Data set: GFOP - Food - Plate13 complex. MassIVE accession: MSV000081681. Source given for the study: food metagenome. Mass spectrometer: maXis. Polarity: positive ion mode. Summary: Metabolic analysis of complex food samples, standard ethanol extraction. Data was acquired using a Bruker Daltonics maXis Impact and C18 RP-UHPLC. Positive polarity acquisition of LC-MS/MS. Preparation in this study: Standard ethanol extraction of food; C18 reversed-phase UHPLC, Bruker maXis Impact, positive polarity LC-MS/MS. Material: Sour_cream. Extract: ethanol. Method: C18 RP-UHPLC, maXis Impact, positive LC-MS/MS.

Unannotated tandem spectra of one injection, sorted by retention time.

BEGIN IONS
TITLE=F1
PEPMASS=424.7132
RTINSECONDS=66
244.1294 100
147.0775 40
130.0495 14
129.1013 11
157.1324 11
227.1033 11
86.0956 7
244.0889 5
END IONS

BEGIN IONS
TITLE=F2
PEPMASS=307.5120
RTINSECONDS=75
129.1021 100
120.0810 80
84.0807 36
240.1327 17
84.0439 10
139.0860 9
186.1252 8
195.1153 7
183.1500 6
165.0046 5
165.0432 5
286.1391 5
137.0597 4
130.1058 4
222.1266 4
103.0549 4
129.0745 4
193.1313 4
72.0817 4
141.1002 4
183.0178 4
121.0834 4
END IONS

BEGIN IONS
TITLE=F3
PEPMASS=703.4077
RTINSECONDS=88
703.4106 100
686.3870 12
458.2737 9
241.1283 7
687.3827 5
173.1281 4
201.1251 4
441.2458 4
302.1711 3
543.3652 3
459.2686 3
614.3963 3
216.1321 3
544.3652 2
571.3552 2
644.0106 2
688.3856 2
442.2421 2
588.3852 2
246.1490 2
225.1757 2
589.3795 1
END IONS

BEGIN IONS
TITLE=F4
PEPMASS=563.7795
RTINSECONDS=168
244.1295 100
147.0767 26
245.1306 13
377.2161 12
227.1045 9
181.0938 9
233.1268 9
280.1682 9
209.1257 8
179.1167 7
70.0669 6
407.2292 6
136.0742 6
278.1527 5
129.1023 5
130.0487 5
504.2666 5
246.1368 4
261.1240 4
250.1521 4
384.7151 4
349.2267 4
END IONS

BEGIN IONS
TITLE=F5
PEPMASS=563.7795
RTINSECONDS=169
244.1292 100
147.0762 27
245.1318 17
377.2202 14
280.1649 11
407.2294 11
179.1198 10
129.1024 9
227.1025 8
181.0953 8
209.1309 7
153.1012 7
233.1296 6
70.0661 6
504.2431 6
136.0766 5
278.1484 5
246.1333 5
130.0510 5
425.2370 4
308.1636 4
443.2319 3
END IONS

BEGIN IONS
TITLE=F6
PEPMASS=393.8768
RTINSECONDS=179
136.0753 100
129.1022 37
110.0715 30
221.1036 14
119.0485 14
284.1344 13
249.0981 12
137.0787 9
173.1271 7
84.0815 7
91.0547 7
147.0441 6
248.1143 4
220.1192 4
266.1261 4
130.0492 4
147.0760 4
101.0717 4
181.0977 4
201.1241 4
267.1095 3
155.0940 3
END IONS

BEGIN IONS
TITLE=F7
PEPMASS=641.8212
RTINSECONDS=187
314.1709 100
217.1176 51
380.1714 27
269.1060 23
397.1657 22
363.1777 18
315.1733 17
235.1199 16
485.2419 11
380.6749 9
573.3153 9
471.2435 8
324.6506 7
641.8196 7
266.1233 7
631.2781 6
485.7415 6
391.1732 5
366.1742 5
398.1695 5
166.0614 5
302.1448 5
END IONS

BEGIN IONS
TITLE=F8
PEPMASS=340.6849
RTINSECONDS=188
120.0802 100
129.1016 58
226.1180 12
103.0546 12
84.0809 10
209.0912 8
244.1274 7
121.0850 7
130.1056 5
313.1491 4
184.1089 3
197.1652 3
175.0672 3
157.0589 3
154.0503 2
331.2330 2
93.0703 2
228.0875 2
331.1650 2
86.0971 2
254.1152 2
131.0817 2
END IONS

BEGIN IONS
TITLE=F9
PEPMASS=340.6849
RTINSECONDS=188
120.0804 100
129.1019 59
226.1182 12
103.0544 11
84.0820 10
121.0844 9
209.0916 6
244.1289 6
130.1066 5
157.0607 4
175.0718 4
86.0969 4
93.0706 3
227.1224 2
154.0495 2
313.1507 2
331.1576 2
228.0865 2
214.1904 2
152.1460 2
224.1701 2
197.1707 2
END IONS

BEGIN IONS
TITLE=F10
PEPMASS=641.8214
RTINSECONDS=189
314.1710 100
217.1195 49
380.1718 32
269.1058 31
397.1647 27
485.2401 20
363.1786 20
315.1716 17
235.1182 12
380.6682 11
471.2428 11
241.1113 11
324.6563 9
302.1406 8
166.0623 8
364.1856 8
641.8218 8
187.1425 7
183.1483 7
573.3167 7
266.1218 7
631.2745 7
END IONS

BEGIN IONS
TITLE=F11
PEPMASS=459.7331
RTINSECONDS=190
263.1385 100
110.0714 62
305.1115 32
335.1244 28
264.1426 23
352.1536 22
322.1404 21
435.2234 20
418.2135 16
147.0768 15
432.7138 13
235.1125 13
417.7074 11
166.0620 11
251.1509 10
223.1587 10
129.1038 10
130.0509 10
217.1302 9
120.0809 9
241.1274 9
294.1465 9
END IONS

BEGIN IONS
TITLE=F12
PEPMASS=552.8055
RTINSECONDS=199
244.1294 100
147.0759 25
245.1313 14
209.1282 12
243.1339 8
227.1027 8
181.1337 8
132.1019 8
130.0492 7
419.2671 6
322.2119 6
179.1182 6
197.1282 5
225.0874 5
449.2740 4
86.0969 4
246.1349 4
102.0549 4
169.1334 3
211.1429 3
70.0659 3
207.1122 3
END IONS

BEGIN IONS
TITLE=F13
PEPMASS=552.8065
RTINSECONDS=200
244.1299 100
147.0764 29
245.1320 12
209.1288 10
227.1025 9
181.1339 7
419.2662 6
130.0497 5
322.2148 5
70.0654 4
211.1450 4
449.2771 4
243.1348 4
169.1347 3
246.1356 3
179.1172 3
132.1017 3
308.1984 3
197.1298 3
86.0968 3
207.1129 3
440.2506 2
END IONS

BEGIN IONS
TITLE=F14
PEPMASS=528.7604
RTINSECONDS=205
133.0609 100
136.0753 98
227.1146 72
244.1391 47
407.2055 30
86.0968 24
379.2072 22
143.1168 21
390.1813 17
185.0938 16
228.1178 14
229.1185 14
157.0969 13
246.1484 13
171.1132 11
87.0571 10
348.1580 10
245.1359 9
137.0786 9
408.2068 9
116.0343 9
405.1761 9
END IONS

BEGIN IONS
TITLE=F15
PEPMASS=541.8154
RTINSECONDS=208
244.1303 100
147.0765 37
530.2953 14
216.0990 13
216.1344 13
245.1332 13
130.0504 8
227.1033 8
129.1022 7
303.1310 7
512.2846 5
70.0665 4
198.1251 4
105.0662 4
431.2269 4
531.2986 3
528.2788 3
297.1937 3
513.2861 2
502.3010 2
370.7235 2
84.0817 2
END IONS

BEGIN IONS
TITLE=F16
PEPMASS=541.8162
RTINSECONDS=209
244.1299 100
147.0771 31
216.1343 16
216.0995 15
245.1333 14
129.1031 11
530.2959 11
227.1049 10
512.2841 10
130.0502 8
70.0654 6
303.1328 6
105.0663 5
502.3017 4
431.2274 4
183.1506 4
531.3024 4
169.1346 3
198.1253 3
84.0821 3
513.2871 3
197.1288 3
END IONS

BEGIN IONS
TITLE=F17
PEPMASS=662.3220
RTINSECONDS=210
324.1573 100
133.0609 73
86.0966 51
246.1459 43
537.2576 31
329.1845 31
507.2484 30
311.1737 29
430.2309 28
216.0989 27
413.2069 27
395.1951 27
412.2192 26
215.1402 25
293.1866 23
411.1911 23
321.1830 22
644.3654 19
198.0877 19
296.1618 18
450.2267 18
263.1773 18
END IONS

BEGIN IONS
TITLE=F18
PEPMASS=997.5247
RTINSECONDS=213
569.2963 100
997.5247 71
570.2986 30
656.3284 24
865.4706 20
866.4735 9
657.3312 8
437.2419 8
324.1571 7
752.3864 7
571.3018 6
526.2896 5
472.2435 5
785.3708 5
552.2700 5
524.2745 5
411.1914 4
429.2373 4
455.2169 3
508.2790 3
753.3887 3
213.1608 3
END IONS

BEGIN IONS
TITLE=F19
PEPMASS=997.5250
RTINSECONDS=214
569.2963 100
997.5250 61
570.2988 29
656.3284 24
865.4713 18
866.4744 9
657.3313 8
437.2420 8
324.1574 8
752.3865 7
571.3019 6
526.2897 5
472.2432 5
524.2743 5
785.3715 4
552.2709 4
411.1908 4
429.2365 4
455.2168 4
213.1608 3
508.2798 3
753.3894 3
END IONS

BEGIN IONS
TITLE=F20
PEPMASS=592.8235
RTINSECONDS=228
143.1186 100
203.1041 63
171.1148 58
159.0926 43
129.1024 28
415.1870 24
543.2829 24
242.1526 19
341.1679 17
288.1384 15
242.1881 14
260.1426 14
472.2569 11
272.1768 10
173.0946 10
343.1956 10
359.1768 9
300.1684 9
325.1912 8
318.1341 8
204.1068 7
544.2883 7
END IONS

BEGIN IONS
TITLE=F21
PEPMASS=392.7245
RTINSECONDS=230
136.0762 100
275.1526 43
292.1803 19
112.0870 19
320.1717 18
86.0981 15
233.1287 14
157.1084 13
119.0503 12
137.0789 11
303.1502 8
132.1016 8
91.0550 6
70.0663 5
276.1536 5
140.0821 4
261.1241 4
260.1430 4
321.1824 4
193.0974 3
388.2374 3
250.1636 3
END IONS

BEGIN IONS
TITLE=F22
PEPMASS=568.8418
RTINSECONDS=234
230.1153 100
468.2499 35
226.1201 33
339.2055 20
213.0883 15
231.1192 12
129.1028 10
469.2517 9
133.0618 8
198.1256 7
70.0665 7
169.1361 6
440.2546 5
197.1314 4
340.2078 4
243.1377 4
86.0971 4
371.1958 4
553.3407 4
227.1246 4
115.0882 3
451.2253 3
END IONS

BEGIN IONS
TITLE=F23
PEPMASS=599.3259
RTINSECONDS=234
326.2111 100
309.1831 48
230.1414 47
565.3240 42
129.1025 35
229.1581 29
248.1510 25
517.2994 24
263.1381 23
212.1325 22
70.0662 20
452.2434 19
583.3385 18
110.0704 17
261.1626 16
291.1728 15
337.1794 15
516.7305 15
547.3090 15
169.1350 14
249.1041 14
195.1127 14
END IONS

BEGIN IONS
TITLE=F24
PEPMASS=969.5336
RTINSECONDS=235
643.3354 100
969.5327 79
644.3383 34
397.2117 30
723.4090 26
284.1266 23
496.2816 21
822.4780 15
610.3243 14
228.1360 14
724.4122 11
742.4047 11
369.2160 8
327.2064 7
645.3406 7
398.2155 6
823.4813 6
497.2845 6
611.3275 5
468.2860 4
743.4074 4
625.3275 4
END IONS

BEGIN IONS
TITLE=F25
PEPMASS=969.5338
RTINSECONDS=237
643.3357 100
969.5329 65
397.2119 34
644.3378 33
284.1266 24
723.4105 24
496.2814 22
228.1361 15
610.3251 14
822.4799 13
724.4113 11
369.2168 10
742.4037 10
327.2061 8
398.2141 7
645.3407 7
497.2846 7
823.4826 6
611.3277 5
468.2854 4
743.4088 4
625.3267 4
END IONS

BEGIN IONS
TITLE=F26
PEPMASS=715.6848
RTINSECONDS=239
341.1835 100
244.1291 37
342.1853 16
120.0806 8
278.1500 7
245.1304 6
488.2549 6
147.0772 5
231.1164 5
326.2081 4
195.1150 4
203.1206 4
217.1347 4
395.2318 4
324.1551 3
167.1189 3
673.3431 3
526.2632 3
687.3340 3
126.0553 2
296.1624 2
367.2329 2
END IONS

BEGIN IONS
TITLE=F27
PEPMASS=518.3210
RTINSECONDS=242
159.1129 100
188.0711 92
187.1087 68
219.1347 44
201.1239 32
205.0982 23
86.0970 21
173.1301 18
146.0597 16
300.1926 14
189.0748 13
132.1012 10
188.1107 9
160.1147 9
183.1497 9
332.2199 8
294.1447 7
104.0526 7
314.2075 5
132.0833 5
318.1799 5
144.0814 4
END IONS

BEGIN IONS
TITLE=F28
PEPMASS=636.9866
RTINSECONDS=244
263.1415 100
188.0733 37
226.1575 22
129.1035 19
264.1438 18
205.1006 16
326.1723 13
209.0926 11
197.1311 10
169.1351 9
217.1361 9
245.1302 8
266.1622 7
70.0668 7
159.0913 7
183.1514 7
166.0874 7
110.0721 6
318.1901 6
410.7017 6
415.2476 6
489.2437 6
END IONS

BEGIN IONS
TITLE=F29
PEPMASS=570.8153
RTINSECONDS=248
326.2100 100
229.1564 80
340.1641 59
226.1200 25
327.2144 21
453.2489 19
281.1522 14
312.1701 12
309.1469 12
425.2546 11
230.1591 10
341.1661 9
299.1623 8
251.1396 6
454.2553 5
70.0658 5
317.1738 5
198.1240 5
291.1365 5
195.1159 5
204.0865 5
86.0960 4
END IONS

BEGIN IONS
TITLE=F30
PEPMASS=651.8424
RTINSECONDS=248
326.2109 100
229.1563 77
340.1638 31
327.2141 19
453.2473 17
226.1208 15
312.1692 8
263.1413 8
230.1605 8
309.1466 7
425.2556 7
328.2226 7
281.1494 7
279.1373 6
169.1359 6
454.2561 6
341.1655 5
648.3059 5
251.1403 4
649.3086 4
299.1446 4
335.2009 4
END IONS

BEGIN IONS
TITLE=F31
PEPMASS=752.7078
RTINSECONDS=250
341.1843 100
244.1313 61
342.1885 21
527.2527 20
147.0778 11
395.2325 11
516.7313 10
621.8010 10
245.1319 9
526.2742 9
120.0810 9
278.1518 9
296.1628 9
622.3013 8
670.2853 8
195.1134 6
367.2377 6
517.2320 6
326.2093 5
274.1220 5
488.2577 5
377.2236 5
END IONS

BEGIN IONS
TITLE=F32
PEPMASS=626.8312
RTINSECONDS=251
136.0768 100
185.1664 98
213.1621 78
217.1352 63
270.1220 59
521.2645 34
245.1302 34
624.0384 27
261.1251 26
337.2271 25
537.2827 24
439.7327 22
502.2813 22
521.7673 21
317.6717 21
120.0817 20
279.1376 20
480.2619 20
233.1304 19
365.2228 17
326.1749 16
227.1035 16
END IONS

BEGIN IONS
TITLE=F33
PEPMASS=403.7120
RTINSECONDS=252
120.0816 100
219.1512 57
245.1159 38
247.1469 33
217.1358 25
70.0661 17
169.0975 17
141.1038 15
220.1550 10
318.1856 10
121.0847 9
300.1720 7
246.1174 6
218.1360 5
171.1124 5
296.1671 4
227.1021 4
321.1996 4
103.0557 4
316.1676 3
349.1921 3
298.1572 3
END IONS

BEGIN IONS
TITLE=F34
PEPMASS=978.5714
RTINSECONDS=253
326.2107 100
653.3679 67
978.5696 33
453.2504 31
654.3708 24
340.1649 20
327.2137 19
635.3580 18
778.4526 15
636.3483 13
540.2831 10
425.2551 7
229.1566 7
454.2528 7
625.3733 7
779.4557 6
522.2740 6
226.1206 6
750.4232 4
655.3735 4
357.1914 4
637.3480 4
END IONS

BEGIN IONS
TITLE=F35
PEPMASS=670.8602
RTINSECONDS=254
201.1253 100
634.3371 65
173.1301 61
300.1950 54
270.1221 33
635.3395 23
217.1356 21
136.0767 21
337.2273 16
502.2827 14
245.1312 13
202.1280 11
365.2218 11
521.2665 11
480.2615 11
537.2826 11
301.1973 10
439.7340 9
235.1470 8
110.0721 8
474.2878 8
521.7695 8
END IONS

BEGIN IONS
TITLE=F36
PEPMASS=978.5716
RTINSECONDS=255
326.2108 100
653.3682 62
453.2504 32
978.5692 29
654.3706 22
327.2134 18
635.3571 18
340.1643 18
778.4539 15
636.3495 12
540.2833 11
425.2572 7
625.3738 7
226.1203 7
229.1575 7
454.2555 7
779.4538 6
522.2721 6
750.4189 5
523.2614 5
655.3737 5
637.3475 4
END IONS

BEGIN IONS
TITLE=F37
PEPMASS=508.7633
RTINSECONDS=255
508.7631 100
452.2208 82
173.1299 37
452.7272 28
408.7056 22
437.2124 19
403.6948 16
267.1096 16
290.1208 13
500.2583 11
443.2138 11
226.1223 11
326.2131 11
404.1927 10
453.2227 10
86.0996 10
451.2082 10
129.1040 9
394.6851 9
229.1569 9
493.7577 9
443.7094 9
END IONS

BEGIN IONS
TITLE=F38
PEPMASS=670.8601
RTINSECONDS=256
201.1260 100
173.1305 66
634.3374 64
300.1957 51
270.1227 40
217.1359 27
136.0765 23
635.3386 20
205.0877 18
337.2276 18
245.1312 18
392.1990 17
502.2827 15
365.2227 14
537.2855 14
110.0714 13
202.1292 12
410.2104 11
72.0827 10
333.2213 10
263.1395 10
301.1987 9
END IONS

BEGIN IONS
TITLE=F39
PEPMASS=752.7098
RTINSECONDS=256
341.1861 100
244.1321 61
342.1891 18
516.7340 13
395.2334 12
245.1339 12
120.0818 11
621.8031 11
278.1521 10
526.2758 9
296.1645 9
670.2843 8
147.0763 8
517.2334 8
622.3020 7
377.2251 5
367.2426 5
274.1224 5
573.3231 5
195.1127 4
246.1316 4
488.2570 4
END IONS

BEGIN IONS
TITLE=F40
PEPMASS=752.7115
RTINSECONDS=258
341.1868 100
244.1323 52
342.1898 17
147.0775 11
395.2343 10
120.0822 10
622.3076 9
516.7346 9
278.1530 9
526.2750 8
621.8041 8
670.2856 8
245.1339 8
296.1653 7
367.2396 7
670.3281 6
517.2351 6
274.1230 5
377.2227 5
195.1155 5
70.0665 4
671.2866 4
END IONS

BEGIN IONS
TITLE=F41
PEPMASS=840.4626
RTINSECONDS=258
244.1323 100
213.1628 33
185.1670 26
136.0770 24
245.1331 21
217.1364 15
652.3523 15
840.4629 13
652.8521 12
147.0780 11
733.8840 10
734.3853 9
816.4477 9
376.2286 8
530.2886 7
408.1971 6
261.1256 5
530.7903 5
653.3574 4
734.8851 4
246.1353 4
473.2820 4
END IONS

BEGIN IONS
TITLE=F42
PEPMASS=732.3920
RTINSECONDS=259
244.1319 100
136.0772 71
200.1055 29
147.0769 23
217.1354 15
245.1347 15
337.2274 11
230.1160 11
502.2858 10
530.2881 10
629.3295 10
299.1366 10
728.3997 10
317.1517 9
616.3326 8
227.1065 8
301.1550 8
412.2234 8
235.1489 8
137.0802 7
498.2396 7
703.3600 7
END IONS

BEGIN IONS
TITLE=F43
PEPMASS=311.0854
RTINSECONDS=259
156.0785 100
156.0132 42
108.0456 30
311.0854 22
92.0509 16
245.1058 13
154.0638 11
218.0260 9
155.0705 8
157.0824 7
173.0609 7
141.0556 4
127.0513 4
230.0835 4
110.0598 2
125.0587 2
109.0486 2
246.1098 2
157.0151 2
158.0096 2
126.0660 2
120.0563 2
END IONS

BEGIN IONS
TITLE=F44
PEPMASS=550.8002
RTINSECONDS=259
230.1167 100
337.2284 43
136.0778 32
155.0822 29
217.1366 26
365.2235 23
245.1326 19
252.1396 17
235.1472 17
213.0893 16
263.1433 16
183.1510 15
231.1221 13
133.0611 11
399.2110 11
338.2357 10
366.2269 8
240.1728 7
129.1028 6
70.0667 6
333.0694 4
261.1252 4
END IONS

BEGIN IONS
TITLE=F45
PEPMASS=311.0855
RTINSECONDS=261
156.0789 100
156.0135 39
108.0459 37
311.0855 19
92.0508 18
154.0636 12
245.1069 11
218.0263 9
155.0703 8
173.0607 8
157.0819 7
230.0831 5
141.0552 4
127.0523 4
110.0608 3
109.0487 3
125.0593 3
157.0162 2
93.0551 2
120.0570 2
126.0680 1
158.0102 1
END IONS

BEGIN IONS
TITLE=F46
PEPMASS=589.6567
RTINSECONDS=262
173.1307 100
244.1332 100
201.1253 83
136.0779 47
217.1355 46
392.2005 45
147.0775 40
245.1332 35
300.1967 31
504.2219 31
410.2104 29
70.0661 28
159.1163 28
295.1454 26
216.1218 25
323.1774 25
234.1357 23
187.1104 21
227.1083 21
339.1434 19
329.1605 18
486.2157 18
END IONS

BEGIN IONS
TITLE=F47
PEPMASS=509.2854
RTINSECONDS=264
203.1257 100
155.1204 62
392.2001 50
231.1208 46
323.1774 42
120.0825 36
410.2112 32
295.1457 30
159.1158 26
226.1221 24
217.1371 21
132.1038 19
313.1573 19
245.1335 19
212.1435 15
72.0820 15
195.1174 15
86.0985 15
204.1283 14
382.2150 14
198.1280 14
475.2486 14
END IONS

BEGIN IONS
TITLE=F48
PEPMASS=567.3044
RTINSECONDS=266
120.0838 100
444.2559 95
469.2674 75
444.7547 61
253.1721 42
313.1632 42
388.2224 40
166.0905 38
308.1674 36
470.2762 36
459.2593 34
144.0688 31
279.1745 28
195.0800 27
452.2364 26
314.6872 26
278.1531 25
435.2764 23
200.1447 23
388.7259 22
179.0862 21
112.0907 18
END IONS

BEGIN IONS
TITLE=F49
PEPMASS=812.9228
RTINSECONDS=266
230.1190 100
337.2316 20
365.2271 16
609.3547 13
594.3391 13
231.1223 12
408.2217 11
183.1538 8
399.2122 7
571.2879 7
378.2121 6
213.0920 5
309.1515 5
541.2798 5
610.3578 5
155.0847 4
595.3410 4
279.1406 4
252.1418 4
338.2345 4
245.1344 4
281.1569 3
END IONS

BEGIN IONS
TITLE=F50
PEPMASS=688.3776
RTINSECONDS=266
230.1190 100
337.2317 19
365.2272 16
231.1215 12
609.3550 10
213.0926 10
399.2134 9
183.1533 9
293.1934 8
484.2563 8
155.0851 7
321.1878 6
70.0675 6
245.1342 6
217.1393 5
133.0639 5
454.2467 5
581.3599 5
338.2343 4
311.2056 4
120.0841 4
502.2676 4
END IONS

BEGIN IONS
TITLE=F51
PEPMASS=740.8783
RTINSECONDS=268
263.1444 100
233.1006 25
217.1381 21
226.1588 21
264.1481 16
231.1749 15
630.3730 14
185.0958 12
500.2844 12
245.1338 11
714.3979 11
610.8323 10
615.3657 10
395.2159 10
261.0957 9
515.2919 9
615.8702 9
500.7864 8
410.2214 8
389.2263 8
166.0908 8
611.3330 8
END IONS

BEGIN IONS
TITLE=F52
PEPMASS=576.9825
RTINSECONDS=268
230.1183 100
136.0782 44
337.2302 38
155.0841 26
183.1534 24
365.2273 22
200.1079 21
213.0919 16
252.1404 15
217.1385 13
231.1223 11
70.0670 11
245.1325 9
133.0632 8
338.2311 7
240.1760 7
317.1516 7
299.1426 7
283.1489 6
366.2301 6
516.2526 6
183.0818 6
END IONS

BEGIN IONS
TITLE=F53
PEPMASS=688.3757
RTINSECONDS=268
230.1180 100
337.2286 18
365.2260 15
399.2134 13
484.2533 13
183.1526 11
231.1221 10
609.3494 9
245.1333 8
213.0923 7
155.0857 7
581.3586 6
70.0669 6
217.1397 6
321.1883 6
293.1899 5
169.1359 5
311.2087 5
133.0634 5
502.2659 4
610.3582 4
248.1515 4
END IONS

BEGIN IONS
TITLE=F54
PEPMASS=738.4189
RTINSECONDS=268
263.1450 100
233.1006 25
226.1596 23
231.1749 23
217.1376 21
500.2845 18
395.2133 17
615.3672 16
185.0963 16
515.2910 16
714.3994 14
443.7410 14
245.1338 13
630.3752 13
615.8704 13
410.2199 13
166.0890 12
630.8741 12
458.7496 12
261.0966 11
264.1494 11
500.7849 11
END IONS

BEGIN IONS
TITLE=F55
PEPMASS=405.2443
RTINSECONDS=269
120.0825 100
253.1698 61
200.1433 40
141.1046 34
155.1204 32
86.0981 31
166.0889 27
259.1598 23
183.1164 21
112.0884 17
322.1932 15
305.1664 15
113.1089 13
270.1971 13
313.1598 11
115.0886 11
183.1393 10
138.0923 9
185.1064 9
121.0862 9
288.2089 9
314.6805 8
END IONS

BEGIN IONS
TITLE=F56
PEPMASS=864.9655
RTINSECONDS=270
230.1174 100
594.3343 33
337.2317 20
365.2250 16
728.4052 16
231.1190 14
595.3339 13
838.4554 12
200.1078 8
609.3492 8
183.1527 8
729.4031 7
213.0896 7
252.1365 7
772.4113 7
611.3290 6
839.4655 6
245.1321 6
629.3508 5
338.2356 5
301.1562 5
601.3455 4
END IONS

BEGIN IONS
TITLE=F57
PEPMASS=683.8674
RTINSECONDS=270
219.1532 100
247.1490 80
120.0826 65
217.1380 37
227.1071 31
326.1766 27
560.7969 25
245.1326 24
129.1036 24
525.2757 22
169.1006 20
318.1877 20
561.2985 19
186.1269 17
220.1555 16
480.2566 15
248.1510 15
525.7792 14
169.1368 13
403.2148 13
333.1887 13
338.1416 11
END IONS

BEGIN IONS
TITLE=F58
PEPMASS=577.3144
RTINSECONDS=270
404.7336 100
405.2354 56
390.7380 46
342.2099 40
231.1739 34
183.1538 31
86.0982 24
461.2786 19
461.7767 17
447.2754 17
155.0855 16
211.1480 16
405.7383 16
391.2384 16
356.2083 16
447.7805 16
410.2585 15
342.7108 12
331.1993 11
313.7005 8
70.0657 8
391.7403 7
END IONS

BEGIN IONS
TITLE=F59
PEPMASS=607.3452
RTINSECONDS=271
230.1175 100
337.2299 31
365.2254 20
185.1681 20
136.0777 19
213.1634 17
155.0840 17
213.0913 15
183.1522 15
217.1380 13
245.1332 12
252.1392 11
231.1210 10
70.0666 10
399.2096 8
133.0630 7
338.2334 6
240.1754 6
261.1286 6
594.3337 6
376.2306 5
581.3557 4
END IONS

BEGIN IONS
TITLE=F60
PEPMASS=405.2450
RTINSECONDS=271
120.0823 100
253.1695 58
86.0982 39
200.1434 37
155.1207 32
141.1040 29
166.0903 25
259.1601 21
112.0888 17
322.1940 17
313.1616 15
185.1064 15
183.1159 14
270.1977 14
254.1711 12
288.2096 10
305.1671 10
280.1806 9
115.0901 9
353.2152 9
113.1075 8
209.1685 8
END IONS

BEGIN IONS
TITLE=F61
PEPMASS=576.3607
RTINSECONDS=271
404.7345 100
405.2355 46
390.7374 44
231.1741 35
342.2103 28
183.1524 25
86.0982 24
447.2796 22
391.2379 21
461.2784 18
356.2070 17
155.0841 16
211.1480 15
410.2589 14
447.7810 14
342.7109 13
461.7793 11
331.1986 11
405.7380 11
70.0671 10
467.2805 9
313.6989 8
END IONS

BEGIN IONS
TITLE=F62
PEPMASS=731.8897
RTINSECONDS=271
230.1178 100
337.2299 22
365.2251 17
231.1201 12
609.3514 12
408.2170 11
213.0905 9
594.3362 9
183.1525 9
378.2109 7
399.2122 6
309.1499 6
571.2867 5
155.0844 5
252.1400 5
338.2340 5
610.3527 5
327.1602 4
245.1340 4
70.0662 4
581.3555 4
366.2286 4
END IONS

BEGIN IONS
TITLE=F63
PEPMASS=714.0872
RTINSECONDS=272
230.1180 100
159.0942 28
129.1040 27
337.2306 21
365.2256 20
620.8557 14
677.3962 14
329.1875 14
183.1525 13
677.8981 11
315.1522 11
428.2588 11
594.3348 11
621.3536 10
200.1419 10
155.0848 9
136.0786 9
213.0886 8
252.1388 8
101.0730 7
130.0671 7
207.1174 7
END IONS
